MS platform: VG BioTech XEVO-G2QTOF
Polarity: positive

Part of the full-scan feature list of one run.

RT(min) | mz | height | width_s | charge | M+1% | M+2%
8.16 | 488.302 | 1.6e2 | 8 | - | - | -
8.18 | 924.549 | 7.1e2 | 7 | 1 | 54 | -
8.18 | 433.239 | 6.5e2 | 6 | 1 | 41 | -
8.18 | 923.544 | 4.1e2 | 7 | - | - | -
8.18 | 943.463 | 3.4e2 | 7 | - | - | -
8.18 | 940.569 | 3.4e2 | 7 | - | - | -
8.18 | 939.563 | 2.9e2 | 6 | - | - | -
8.18 | 438.260 | 2.8e2 | 8 | - | - | -
8.18 | 473.307 | 2.8e2 | 8 | - | - | -
8.18 | 508.228 | 2.3e2 | 7 | - | - | -
8.18 | 516.337 | 1.7e2 | 6 | - | - | -
8.18 | 266.598 | 1.4e2 | 5 | - | - | -
8.20 | 938.542 | 5.8e2 | 6 | - | - | -
8.20 | 391.262 | 5.8e2 | 5 | - | - | -
8.20 | 922.545 | 4.3e2 | 6 | - | - | -
8.20 | 500.305 | 3.4e2 | 5 | - | - | -
8.20 | 553.326 | 2.5e2 | 8 | - | - | -
8.20 | 954.543 | 2.1e2 | 7 | - | - | -
8.20 | 537.321 | 1.4e2 | 9 | - | - | -
8.23 | 215.181 | 3.5e2 | 6 | - | - | -
8.23 | 569.321 | 1.4e2 | 6 | - | - | -
8.23 | 163.041 | 1.3e2 | 8 | - | - | -
8.25 | 335.262 | 3.0e2 | 2 | - | - | -
8.25 | 525.257 | 2.7e2 | 6 | - | - | -
8.25 | 512.304 | 2.4e2 | 6 | - | - | -
8.25 | 504.315 | 1.8e2 | 4 | - | - | -
8.25 | 251.176 | 1.4e2 | 7 | - | - | -
8.26 | 436.270 | 2.4e2 | 3 | - | - | -
8.26 | 263.141 | 2.0e2 | 9 | - | - | -
8.26 | 418.248 | 2.3e2 | 10 | - | - | -
8.26 | 266.168 | 1.7e2 | 9 | - | - | -
8.26 | 490.306 | 1.4e2 | 3 | - | - | -
8.27 | 409.241 | 4.7e2 | 2 | - | - | -
8.27 | 281.243 | 1.9e2 | 5 | - | - | -
8.27 | 171.101 | 1.8e2 | 4 | - | - | -
8.27 | 400.234 | 1.7e2 | 2 | - | - | -
8.27 | 523.323 | 1.5e2 | 3 | - | - | -
8.27 | 438.266 | 1.4e2 | 2 | - | - | -
8.28 | 483.240 | 4.6e2 | 4 | - | - | -
8.28 | 399.230 | 3.7e2 | 7 | - | - | -
8.28 | 511.247 | 3.3e2 | 3 | - | - | -
8.28 | 436.246 | 2.2e2 | 4 | - | - | -
8.28 | 922.563 | 1.5e2 | 4 | - | - | -
8.28 | 410.239 | 1.4e2 | 3 | 1 | 38 | -
8.28 | 399.244 | 1.4e2 | 2 | - | - | -
8.28 | 417.241 | 7.9e2 | 10 | 1 | 27 | -
8.28 | 268.181 | 3.6e2 | 12 | - | - | -
8.28 | 156.986 | 1.8e2 | 2 | - | - | -
8.28 | 518.363 | 1.4e2 | 2 | - | - | -
8.29 | 498.338 | 3.1e2 | 3 | - | - | -
8.29 | 485.314 | 1.9e2 | 3 | - | - | -
8.30 | 171.152 | 1.6e2 | 2 | - | - | -
8.30 | 130.048 | 1.3e2 | 3 | - | - | -
8.30 | 470.294 | 9.6e2 | 5 | 1 | 39 | -
8.30 | 268.177 | 2.4e2 | 2 | - | - | -
8.30 | 121.066 | 2.1e2 | 3 | - | - | -
8.30 | 528.295 | 1.4e2 | 4 | - | - | -
8.31 | 158.004 | 3.9e2 | 4 | - | - | -
8.31 | 433.235 | 1.7e2 | 3 | - | - | -
8.31 | 186.982 | 1.6e2 | 1 | - | - | -
8.31 | 279.235 | 1.6e2 | 1 | - | - | -
8.31 | 491.210 | 3.7e2 | 2 | - | - | -
8.31 | 90.508 | 2.4e2 | 2 | - | - | -
8.31 | 199.169 | 1.8e2 | 1 | - | - | -
8.31 | 451.245 | 1.9e2 | 3 | - | - | -
8.31 | 171.096 | 1.6e2 | 3 | - | - | -
8.32 | 111.117 | 2.8e2 | 7 | - | - | -
8.32 | 169.977 | 1.8e2 | 4 | - | - | -
8.32 | 281.256 | 1.5e2 | 1 | - | - | -
8.32 | 224.164 | 3.1e2 | 2 | - | - | -
8.32 | 155.106 | 1.8e2 | 1 | - | - | -
8.32 | 135.078 | 1.8e2 | 1 | - | - | -
8.33 | 285.183 | 3.4e2 | 2 | - | - | -
8.33 | 156.990 | 1.8e2 | 2 | - | - | -
8.33 | 188.956 | 1.7e2 | 3 | - | - | -
8.33 | 148.060 | 1.5e2 | 5 | - | - | -
8.33 | 143.038 | 1.4e2 | 2 | - | - | -
8.33 | 116.068 | 2.0e2 | 1 | - | - | -
8.33 | 113.015 | 1.9e2 | 3 | - | - | -
8.33 | 140.996 | 1.4e2 | 2 | - | - | -
8.34 | 158.001 | 4.8e2 | 3 | - | - | -
8.34 | 112.519 | 2.0e2 | 5 | - | - | -
8.34 | 113.018 | 1.7e2 | 3 | - | - | -
8.34 | 149.931 | 1.6e2 | 1 | - | - | -
8.34 | 293.208 | 1.4e2 | 3 | - | - | -
8.34 | 405.267 | 1.4e2 | 4 | - | - | -
8.34 | 295.228 | 2.9e2 | 3 | - | - | -
8.34 | 469.258 | 2.7e2 | 4 | - | - | -
8.34 | 405.282 | 1.8e2 | 2 | - | - | -
8.34 | 111.521 | 3.9e2 | 2 | - | - | -
8.34 | 91.503 | 2.1e2 | 3 | - | - | -
8.34 | 163.043 | 1.5e2 | 6 | - | - | -
8.34 | 131.533 | 1.5e2 | 4 | - | - | -
8.35 | 130.009 | 1.9e2 | 4 | - | - | -
8.35 | 401.248 | 1.8e2 | 6 | - | - | -
8.35 | 109.101 | 1.5e2 | 4 | - | - | -
8.36 | 419.257 | 3.4e2 | 5 | - | - | -
8.36 | 283.163 | 1.6e2 | 4 | - | - | -
8.38 | 500.336 | 4.0e2 | 5 | - | - | -
8.38 | 498.308 | 3.9e2 | 5 | 1 | 27 | -
8.38 | 525.237 | 3.7e2 | 5 | - | - | -
8.38 | 233.187 | 3.4e2 | 3 | - | - | -
8.38 | 486.294 | 1.8e2 | 5 | - | - | -
8.38 | 121.064 | 1.8e2 | 5 | - | - | -
8.38 | 423.289 | 1.5e2 | 5 | - | - | -
8.38 | 451.243 | 1.4e2 | 3 | - | - | -
8.38 | 153.128 | 1.3e2 | 15 | - | - | -
8.39 | 715.329 | 1.0e3 | 5 | - | - | -
8.39 | 325.236 | 8.5e2 | 4 | - | - | -
8.39 | 243.211 | 4.6e2 | 5 | - | - | -
8.39 | 455.280 | 4.6e2 | 8 | - | - | -
8.39 | 358.165 | 3.8e2 | 4 | - | - | -
8.39 | 493.235 | 2.5e2 | 6 | - | - | -
8.39 | 515.314 | 2.4e2 | 5 | - | - | -
8.39 | 233.194 | 2.4e2 | 5 | - | - | -
8.39 | 472.308 | 2.0e2 | 5 | - | - | -
8.39 | 431.221 | 1.4e2 | 2 | - | - | -
8.39 | 504.319 | 1.3e2 | 4 | - | - | -
8.39 | 186.955 | 1.3e2 | 11 | - | - | -
8.40 | 694.400 | 7.9e2 | 3 | 1 | 33 | -
8.40 | 659.367 | 7.6e2 | 5 | - | - | -
8.40 | 437.268 | 4.8e2 | 6 | 1 | 42 | -
8.40 | 350.173 | 3.7e2 | 6 | 2 | 47 | -
8.40 | 169.083 | 3.4e2 | 3 | - | - | -
8.40 | 368.650 | 3.2e2 | 4 | - | - | -
8.40 | 281.247 | 3.0e2 | 5 | - | - | -
8.40 | 500.343 | 2.9e2 | 3 | - | - | -
8.40 | 351.170 | 1.5e2 | 2 | - | - | -
8.42 | 449.230 | 2.8e2 | 5 | - | - | -
8.42 | 516.324 | 2.7e2 | 5 | - | - | -
8.42 | 309.200 | 1.7e2 | 5 | - | - | -
8.42 | 203.180 | 1.5e2 | 6 | - | - | -
8.42 | 286.123 | 1.4e2 | 6 | - | - | -
8.42 | 546.320 | 1.3e2 | 3 | - | - | -
8.42 | 224.161 | 4.8e2 | 2 | - | - | -
8.42 | 469.251 | 2.8e2 | 10 | - | - | -
8.42 | 677.377 | 2.6e2 | 4 | - | - | -
8.42 | 504.294 | 1.5e2 | 3 | - | - | -
8.42 | 309.206 | 1.4e2 | 5 | - | - | -
8.43 | 111.520 | 2.9e2 | 2 | - | - | -
8.43 | 283.173 | 2.5e2 | 3 | - | - | -
8.43 | 90.504 | 4.2e2 | 4 | - | - | -
8.43 | 532.321 | 2.6e2 | 2 | - | - | -
8.43 | 295.224 | 2.1e2 | 3 | - | - | -
8.43 | 437.260 | 2.1e2 | 1 | - | - | -
8.43 | 279.225 | 1.9e2 | 3 | - | - | -
8.43 | 135.079 | 1.7e2 | 4 | - | - | -
8.43 | 130.004 | 1.4e2 | 8 | - | - | -
8.43 | 488.291 | 1.4e2 | 8 | - | - | -
8.44 | 142.122 | 2.6e2 | 12 | - | - | -
8.44 | 350.168 | 2.1e2 | 2 | - | - | -
8.44 | 112.517 | 1.7e2 | 11 | - | - | -
8.44 | 251.143 | 1.5e2 | 7 | - | - | -
8.44 | 281.242 | 1.4e2 | 4 | - | - | -
8.44 | 141.980 | 1.3e2 | 7 | - | - | -
8.45 | 251.203 | 1.3e2 | 6 | - | - | -
8.46 | 473.356 | 2.6e2 | 6 | - | - | -
8.46 | 121.062 | 1.6e2 | 3 | - | - | -
8.47 | 158.004 | 2.3e2 | 7 | - | - | -
8.47 | 450.229 | 1.6e2 | 5 | - | - | -
8.47 | 447.317 | 1.5e2 | 6 | - | - | -
8.48 | 265.159 | 3.4e2 | 10 | - | - | -
8.48 | 188.955 | 1.5e2 | 8 | - | - | -
8.48 | 451.254 | 1.4e2 | 4 | - | - | -
8.49 | 399.227 | 5.6e2 | 6 | - | - | -
8.49 | 922.539 | 5.0e2 | 6 | 1 | 65 | -
8.49 | 553.327 | 1.7e2 | 6 | - | - | -
8.53 | 110.019 | 2.3e2 | 7 | - | - | -
8.53 | 484.301 | 2.0e2 | 10 | - | - | -
8.54 | 287.622 | 6.9e2 | 3 | - | - | -
8.54 | 184.072 | 6.0e2 | 4 | - | - | -
8.54 | 240.100 | 4.0e2 | 5 | - | - | -
8.54 | 412.219 | 3.6e2 | 5 | - | - | -
8.54 | 412.203 | 3.5e2 | 6 | - | - | -
8.54 | 469.260 | 2.1e2 | 7 | - | - | -
8.54 | 547.284 | 2.0e2 | 2 | - | - | -
8.54 | 590.355 | 1.6e2 | 6 | - | - | -
8.54 | 281.253 | 1.3e2 | 6 | - | - | -
8.54 | 140.996 | 1.3e2 | 8 | - | - | -
8.54 | 121.065 | 1.3e2 | 4 | - | - | -
8.55 | 556.280 | 3.7e2 | 6 | - | - | -
8.55 | 491.374 | 3.0e2 | 14 | - | - | -
8.55 | 158.961 | 2.8e2 | 9 | - | - | -
8.55 | 492.285 | 2.5e2 | 8 | - | - | -
8.55 | 213.149 | 1.8e2 | 5 | - | - | -
8.55 | 270.649 | 1.6e2 | 6 | - | - | -
8.57 | 452.240 | 6.2e2 | 8 | - | - | -
8.57 | 491.364 | 2.4e2 | 8 | - | - | -
8.57 | 287.631 | 2.3e2 | 6 | - | - | -
8.57 | 278.639 | 2.2e2 | 3 | - | - | -
8.57 | 527.393 | 4.2e2 | 5 | - | - | -
8.57 | 500.336 | 1.6e2 | 8 | - | - | -
8.57 | 485.253 | 1.4e2 | 4 | - | - | -
8.58 | 453.261 | 3.5e2 | 10 | - | - | -
8.58 | 505.294 | 1.8e2 | 6 | - | - | -
8.58 | 474.370 | 1.5e2 | 6 | - | - | -
8.58 | 368.148 | 1.4e2 | 3 | - | - | -
8.59 | 163.039 | 2.7e2 | 4 | - | - | -
8.59 | 565.345 | 2.5e2 | 4 | - | - | -
8.59 | 694.403 | 1.9e2 | 2 | - | - | -
8.59 | 572.440 | 1.5e2 | 4 | - | - | -
8.60 | 528.397 | 2.3e2 | 2 | - | - | -
8.60 | 431.310 | 2.3e2 | 3 | - | - | -
8.60 | 297.243 | 1.8e2 | 7 | - | - | -
8.60 | 470.282 | 4.3e2 | 4 | - | - | -
8.60 | 279.232 | 3.8e2 | 2 | - | - | -
8.60 | 527.403 | 2.9e2 | 5 | - | - | -
8.60 | 367.153 | 2.6e2 | 2 | 2 | 42 | -
8.60 | 130.008 | 2.4e2 | 5 | - | - | -
8.60 | 261.229 | 1.9e2 | 2 | - | - | -
8.60 | 491.213 | 1.8e2 | 2 | - | - | -
8.60 | 452.256 | 1.6e2 | 3 | - | - | -
8.61 | 261.219 | 2.8e2 | 4 | - | - | -
8.61 | 449.326 | 2.1e2 | 3 | - | - | -
8.62 | 470.254 | 1.4e2 | 3 | - | - | -
8.62 | 151.034 | 1.4e2 | 1 | - | - | -
8.62 | 451.244 | 1.8e2 | 4 | - | - | -
8.62 | 547.341 | 1.7e2 | 3 | - | - | -
8.62 | 188.958 | 1.4e2 | 6 | - | - | -
8.63 | 275.202 | 4.6e2 | 4 | - | - | -
8.63 | 435.246 | 2.4e2 | 5 | - | - | -
8.63 | 509.398 | 1.7e2 | 3 | - | - | -
8.63 | 199.174 | 1.3e2 | 6 | - | - | -
8.63 | 293.210 | 9.0e2 | 3 | 1 | 16 | -
8.63 | 224.159 | 3.2e2 | 3 | - | - | -
8.63 | 91.504 | 2.3e2 | 6 | - | - | -
8.63 | 532.326 | 1.5e2 | 5 | - | - | -
8.66 | 514.322 | 8.7e2 | 5 | 1 | 39 | -
8.66 | 169.085 | 5.0e2 | 4 | - | - | -
8.66 | 431.320 | 2.4e2 | 4 | - | - | -
8.66 | 505.288 | 1.7e2 | 4 | - | - | -
8.66 | 477.298 | 1.4e2 | 5 | - | - | -
8.67 | 470.268 | 3.9e2 | 5 | - | - | -
8.67 | 504.302 | 3.8e2 | 4 | - | - | -
8.68 | 437.268 | 6.1e2 | 7 | 1 | 25 | -
8.68 | 507.224 | 3.5e2 | 1 | - | - | -
8.68 | 158.959 | 2.7e2 | 4 | - | - | -
8.68 | 491.239 | 1.4e2 | 4 | - | - | -
8.69 | 455.278 | 7.5e2 | 5 | 1 | 41 | -
8.69 | 455.289 | 3.7e2 | 5 | - | - | -
8.69 | 472.315 | 2.1e2 | 3 | - | - | -
8.69 | 565.343 | 1.9e2 | 4 | - | - | -
8.69 | 510.372 | 1.7e2 | 4 | - | - | -
8.69 | 483.327 | 1.7e2 | 5 | - | - | -
8.70 | 514.314 | 5.1e2 | 7 | - | - | -
8.70 | 447.306 | 2.2e2 | 6 | - | - | -
8.70 | 527.393 | 9.5e2 | 4 | 1 | 43 | -
8.70 | 509.384 | 2.7e2 | 4 | - | - | -
8.70 | 473.360 | 2.1e2 | 3 | - | - | -
8.70 | 565.367 | 1.5e2 | 3 | - | - | -
8.71 | 224.164 | 3.9e2 | 6 | - | - | -
8.71 | 141.982 | 2.8e2 | 4 | - | - | -
8.71 | 452.242 | 2.3e2 | 2 | - | - | -
8.71 | 130.006 | 2.0e2 | 6 | - | - | -
8.71 | 91.502 | 1.9e2 | 5 | - | - | -
8.71 | 504.293 | 1.7e2 | 6 | - | - | -
8.71 | 270.651 | 1.6e2 | 2 | - | - | -
8.71 | 195.993 | 1.3e2 | 2 | - | - | -
8.72 | 492.273 | 3.1e2 | 6 | - | - | -
8.72 | 149.932 | 1.7e2 | 5 | - | - | -
8.73 | 112.521 | 2.6e2 | 3 | - | - | -
8.73 | 493.235 | 1.9e2 | 7 | - | - | -
8.73 | 182.962 | 1.7e2 | 5 | - | - | -
8.73 | 139.985 | 2.6e2 | 4 | - | - | -
8.73 | 491.376 | 1.9e2 | 2 | - | - | -
8.74 | 158.004 | 2.8e2 | 9 | - | - | -
8.74 | 523.282 | 2.6e2 | 2 | - | - | -
8.74 | 188.958 | 2.2e2 | 7 | - | - | -
8.74 | 147.933 | 1.8e2 | 3 | - | - | -
8.74 | 190.955 | 1.6e2 | 2 | - | - | -
8.74 | 412.202 | 1.4e2 | 3 | - | - | -
8.74 | 142.121 | 1.6e2 | 5 | - | - | -
8.74 | 335.264 | 1.4e2 | 8 | - | - | -
8.74 | 251.141 | 1.4e2 | 6 | - | - | -
8.75 | 111.521 | 3.8e2 | 8 | - | - | -
8.75 | 335.197 | 1.6e2 | 8 | - | - | -
8.75 | 494.329 | 8.3e2 | 2 | - | - | -
8.75 | 130.966 | 1.7e2 | 2 | - | - | -
8.76 | 494.324 | 7.4e2 | 5 | - | - | -
8.76 | 493.227 | 2.1e2 | 2 | - | - | -
8.76 | 469.274 | 1.9e2 | 2 | - | - | -
8.76 | 186.975 | 1.7e2 | 4 | - | - | -
8.77 | 419.265 | 3.3e2 | 6 | - | - | -
8.77 | 593.283 | 2.3e2 | 5 | 1 | 43 | -
8.77 | 472.310 | 2.0e2 | 5 | - | - | -
8.77 | 91.505 | 1.7e2 | 4 | - | - | -
8.78 | 128.106 | 1.3e2 | 5 | - | - | -
8.78 | 281.221 | 1.3e2 | 4 | - | - | -
8.78 | 158.962 | 3.7e2 | 7 | - | - | -
8.78 | 299.235 | 2.9e2 | 5 | - | - | -
8.78 | 500.331 | 2.2e2 | 3 | 1 | 34 | -
8.78 | 125.096 | 1.5e2 | 4 | - | - | -
8.78 | 94.045 | 1.3e2 | 3 | - | - | -
8.78 | 284.912 | 1.3e2 | 4 | - | - | -
8.81 | 382.698 | 2.8e2 | 4 | - | - | -
8.81 | 130.050 | 2.6e2 | 12 | - | - | -
8.81 | 299.241 | 2.3e2 | 5 | - | - | -
8.81 | 223.988 | 2.1e2 | 4 | - | - | -
8.81 | 112.519 | 2.0e2 | 4 | - | - | -
8.81 | 224.158 | 1.6e2 | 4 | - | - | -
8.81 | 532.333 | 1.6e2 | 3 | - | - | -
8.81 | 504.281 | 1.5e2 | 2 | - | - | -
8.81 | 140.993 | 1.5e2 | 3 | - | - | -
8.81 | 456.288 | 2.7e2 | 1 | - | - | -
8.81 | 437.281 | 2.4e2 | 5 | - | - | -
8.81 | 113.015 | 1.6e2 | 3 | - | - | -
8.81 | 486.318 | 1.4e2 | 4 | - | - | -
8.81 | 186.984 | 2.2e2 | 3 | - | - | -
8.81 | 269.216 | 1.5e2 | 1 | - | - | -
8.81 | 506.326 | 1.3e2 | 3 | - | - | -
8.82 | 163.040 | 2.9e2 | 3 | - | - | -
8.82 | 309.244 | 2.5e2 | 1 | - | - | -
8.82 | 456.278 | 2.3e2 | 4 | - | - | -
8.82 | 295.229 | 1.7e2 | 2 | - | - | -
8.82 | 190.957 | 1.5e2 | 2 | - | - | -
8.83 | 494.339 | 1.7e2 | 1 | - | - | -
8.83 | 109.099 | 1.5e2 | 4 | - | - | -
8.83 | 130.006 | 1.3e2 | 2 | - | - | -
8.83 | 382.194 | 4.1e2 | 4 | - | - | -
8.83 | 472.302 | 2.5e2 | 1 | - | - | -
8.83 | 227.202 | 1.8e2 | 5 | - | - | -
8.83 | 91.503 | 2.2e2 | 2 | - | - | -
8.83 | 504.299 | 1.5e2 | 1 | - | - | -
8.85 | 435.250 | 1.9e2 | 8 | - | - | -
8.85 | 451.247 | 4.2e2 | 4 | 1 | 48 | -
8.85 | 267.175 | 3.7e2 | 4 | - | - | -
8.85 | 527.394 | 1.5e2 | 1 | - | - | -
8.85 | 158.960 | 2.4e2 | 1 | - | - | -
8.85 | 297.233 | 1.7e2 | 2 | - | - | -
8.85 | 437.266 | 1.4e2 | 2 | - | - | -
8.86 | 90.506 | 4.2e2 | 3 | - | - | -
8.86 | 267.169 | 3.0e2 | 2 | - | - | -
8.86 | 190.961 | 1.4e2 | 1 | - | - | -
8.86 | 293.213 | 1.5e2 | 2 | - | - | -
8.87 | 224.165 | 5.0e2 | 6 | - | - | -
8.87 | 295.223 | 2.6e2 | 3 | - | - | -
8.87 | 147.933 | 1.4e2 | 2 | - | - | -
8.88 | 158.003 | 3.0e2 | 23 | - | - | -
8.88 | 140.995 | 1.8e2 | 1 | - | - | -
8.88 | 281.242 | 1.3e2 | 2 | - | - | -
8.88 | 141.982 | 2.7e2 | 6 | - | - | -
8.88 | 113.016 | 2.1e2 | 3 | - | - | -
8.88 | 190.957 | 1.8e2 | 3 | - | - | -
8.89 | 130.049 | 2.7e2 | 2 | - | - | -
8.89 | 281.250 | 2.4e2 | 2 | - | - | -
8.89 | 504.294 | 1.6e2 | 2 | - | - | -
8.89 | 130.010 | 1.5e2 | 4 | - | - | -
8.89 | 111.521 | 4.3e2 | 4 | - | - | -
8.89 | 186.982 | 3.7e2 | 1 | - | - | -
8.89 | 148.060 | 1.8e2 | 9 | - | - | -
8.90 | 309.189 | 2.0e2 | 4 | - | - | -
8.90 | 439.280 | 1.7e2 | 2 | - | - | -
8.90 | 113.100 | 1.4e2 | 3 | - | - | -
8.90 | 251.199 | 1.3e2 | 2 | - | - | -
8.90 | 188.958 | 1.9e2 | 2 | - | - | -
8.90 | 309.180 | 1.6e2 | 4 | - | - | -
8.91 | 131.533 | 1.5e2 | 1 | - | - | -
8.91 | 149.928 | 1.5e2 | 3 | - | - | -
8.91 | 224.169 | 3.2e2 | 2 | - | - | -
8.91 | 297.242 | 2.2e2 | 4 | - | - | -
8.91 | 91.504 | 1.8e2 | 3 | - | - | -
8.91 | 542.411 | 1.4e2 | 1 | - | - | -
8.91 | 188.963 | 1.3e2 | 1 | - | - | -
8.92 | 139.988 | 3.9e2 | 9 | - | - | -
8.92 | 156.990 | 2.3e2 | 3 | - | - | -
8.92 | 153.129 | 2.0e2 | 2 | - | - | -
8.92 | 518.336 | 1.6e2 | 2 | - | - | -
8.92 | 115.964 | 1.4e2 | 2 | - | - | -
8.92 | 121.064 | 2.6e2 | 1 | - | - | -
8.92 | 116.070 | 1.6e2 | 6 | - | - | -
8.92 | 147.929 | 1.3e2 | 5 | - | - | -
8.92 | 148.057 | 1.3e2 | 8 | - | - | -
8.93 | 184.990 | 2.3e2 | 2 | - | - | -
8.93 | 157.999 | 2.0e2 | 3 | - | - | -
8.93 | 532.323 | 1.9e2 | 1 | - | - | -
8.93 | 279.234 | 2.8e2 | 6 | - | - | -
8.93 | 149.932 | 1.4e2 | 5 | - | - | -
8.94 | 473.365 | 1.3e2 | 2 | - | - | -
8.94 | 293.212 | 4.2e2 | 3 | - | - | -
8.94 | 113.018 | 2.9e2 | 2 | - | - | -
8.94 | 277.214 | 7.5e2 | 4 | - | - | -
8.94 | 140.991 | 1.5e2 | 3 | - | - | -
8.95 | 158.959 | 2.5e2 | 1 | - | - | -
8.95 | 110.019 | 2.4e2 | 3 | - | - | -
8.95 | 186.979 | 2.6e2 | 4 | - | - | -
8.95 | 527.389 | 1.9e2 | 6 | - | - | -
8.96 | 140.996 | 2.1e2 | 4 | - | - | -
8.96 | 494.316 | 1.7e2 | 5 | - | - | -
8.96 | 156.994 | 1.5e2 | 3 | - | - | -
8.98 | 293.208 | 3.3e2 | 3 | - | - | -
8.98 | 121.067 | 2.1e2 | 2 | - | - | -
8.98 | 263.235 | 2.0e2 | 3 | - | - | -
8.98 | 91.507 | 1.6e2 | 3 | - | - | -
8.99 | 163.039 | 3.4e2 | 2 | - | - | -
8.99 | 94.044 | 2.2e2 | 3 | - | - | -
9.00 | 297.237 | 2.0e2 | 3 | - | - | -
9.00 | 355.284 | 1.6e2 | 3 | - | - | -
9.00 | 224.166 | 4.2e2 | 4 | - | - | -
9.00 | 382.196 | 2.6e2 | 4 | 2 | 64 | -
9.00 | 112.519 | 3.0e2 | 5 | - | - | -
